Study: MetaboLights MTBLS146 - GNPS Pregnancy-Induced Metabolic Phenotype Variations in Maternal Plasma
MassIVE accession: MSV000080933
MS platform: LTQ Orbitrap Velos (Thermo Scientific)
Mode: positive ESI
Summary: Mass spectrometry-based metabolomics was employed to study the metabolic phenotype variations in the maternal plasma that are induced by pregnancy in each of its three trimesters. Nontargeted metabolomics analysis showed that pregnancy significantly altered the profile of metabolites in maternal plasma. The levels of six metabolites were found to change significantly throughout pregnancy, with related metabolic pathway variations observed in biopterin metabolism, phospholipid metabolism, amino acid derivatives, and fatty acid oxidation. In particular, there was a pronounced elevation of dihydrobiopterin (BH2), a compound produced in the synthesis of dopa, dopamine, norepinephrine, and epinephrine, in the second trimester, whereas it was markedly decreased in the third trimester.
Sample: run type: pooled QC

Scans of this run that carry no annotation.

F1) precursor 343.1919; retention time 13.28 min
Top:
311.229
High:
325.320
Mid:
227.168	241.086	255.119	279.299	282.795	287.171	297.229	298.301	299.321	300.282	326.342	328.157

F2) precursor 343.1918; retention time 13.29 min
Top:
311.287
High:
255.143	325.242
Mid:
241.187	269.258	279.314	283.254	287.162	297.077	298.291	299.298	315.329	326.291	328.249

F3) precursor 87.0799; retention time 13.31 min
Top:
55.060
Mid:
57.045	69.154
Low:
53.095

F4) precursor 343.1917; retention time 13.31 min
Top:
311.278
High:
255.165	325.357
Mid:
240.276	269.241	279.287	283.302	297.288	298.327	300.299	312.215	315.232	326.313	327.239

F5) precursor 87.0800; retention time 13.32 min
Top:
55.055
Mid:
57.051	69.053
Low:
53.098	59.093

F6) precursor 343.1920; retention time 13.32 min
Top:
311.325
High:
297.298	325.317
Mid:
240.232	241.191	255.234	269.312	279.316	287.293	298.339	299.278	300.372	326.373	327.120

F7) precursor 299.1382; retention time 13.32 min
Top:
271.208
High:
239.160	240.159	254.181	255.200	257.183	282.204	284.183
Mid:
212.145	226.147	238.146	256.189	272.218	281.233

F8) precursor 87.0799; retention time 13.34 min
Top:
55.040
Mid:
69.077
Low:
59.060

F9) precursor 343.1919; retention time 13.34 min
Top:
311.225
High:
325.315
Mid:
240.268	241.097	255.195	269.284	277.190	279.303	287.245	297.191	298.303	299.347	326.328	328.300

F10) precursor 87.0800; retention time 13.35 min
Top:
55.032
High:
69.086
Mid:
57.161
Low:
59.117

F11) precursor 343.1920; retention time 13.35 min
Top:
311.240
High:
279.317	325.218
Mid:
241.205	255.151	269.157	283.186	287.309	297.310	298.208	299.297	300.298	312.080	329.339

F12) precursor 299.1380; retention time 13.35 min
Top:
271.251
High:
239.210	240.190	254.225	255.241	257.232	282.221	284.211
Mid:
226.167	238.186	253.232	256.235	272.217	281.245

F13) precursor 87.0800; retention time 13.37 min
Top:
55.045
Mid:
57.051	69.097
Low:
59.104

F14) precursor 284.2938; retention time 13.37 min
Top:
88.108	102.114	116.149
High:
97.129	130.128	144.150	158.168	172.176	186.169	200.187	214.256	228.225	242.256
Mid:
241.196

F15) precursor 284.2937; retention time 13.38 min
Top:
102.135	116.142
High:
130.174	144.173	172.197	186.215	200.230	214.245
Mid:
95.126	111.132	121.148	135.107	149.198	266.323

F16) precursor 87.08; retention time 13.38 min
Top:
54.990
Mid:
57.033	69.063

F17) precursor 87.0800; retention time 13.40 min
Top:
55.034
High:
69.082
Mid:
57.050

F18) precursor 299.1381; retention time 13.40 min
Top:
271.265
High:
239.217	240.220	254.246	255.253	257.234	282.215	284.241
Mid:
212.215	226.185	253.238	256.228	272.239	281.307

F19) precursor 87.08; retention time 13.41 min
Top:
55.008
High:
69.067
Mid:
57.073
Low:
59.151

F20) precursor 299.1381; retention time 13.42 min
Top:
271.228
High:
239.162	240.177	254.190	255.209	257.211	282.214	284.197
Mid:
212.181	226.154	238.174	256.194	272.197	281.253

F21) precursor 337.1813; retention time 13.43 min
Top:
237.163	331.279	333.271
High:
169.076	239.163	251.189	265.178	283.229	332.279
Mid:
223.134	279.219	285.235	329.293	334.276

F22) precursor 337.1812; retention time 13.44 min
Top:
237.103	331.234	333.231
High:
239.106	251.109	265.178	279.148	332.244	334.240
Mid:
169.001	223.057	283.178	285.192	329.228

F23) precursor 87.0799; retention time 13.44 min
Top:
55.056
High:
69.115
Mid:
57.082
Low:
53.142	59.063

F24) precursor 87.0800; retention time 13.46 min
Top:
57.053
Mid:
53.061
Low:
55.941	60.072	76.957

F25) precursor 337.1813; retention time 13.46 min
Top:
237.151	331.262	333.244
High:
169.083	239.142	251.145	265.169	283.198	285.243	332.255
Mid:
223.116	279.178	329.253	334.258

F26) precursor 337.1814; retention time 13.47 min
Top:
237.125	331.244	333.243
High:
169.035	239.127	251.117	265.166	334.244
Mid:
223.098	279.194	283.184	285.227	329.217	332.233

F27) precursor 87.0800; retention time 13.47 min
Top:
55.008
High:
69.049
Mid:
57.036
Low:
52.959	59.035

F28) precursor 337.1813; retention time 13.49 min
Top:
237.137	331.263	333.282
High:
169.051	239.151	251.175	265.212	285.246	332.306	334.266
Mid:
223.108	279.205	283.223	329.259

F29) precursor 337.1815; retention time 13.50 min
Top:
237.111	331.239	333.252
High:
239.144	251.137	265.144	334.278
Mid:
169.049	223.102	279.225	283.220	285.214	329.257	332.230

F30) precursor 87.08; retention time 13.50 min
Top:
55.030
High:
69.062
Mid:
57.075
Low:
59.054
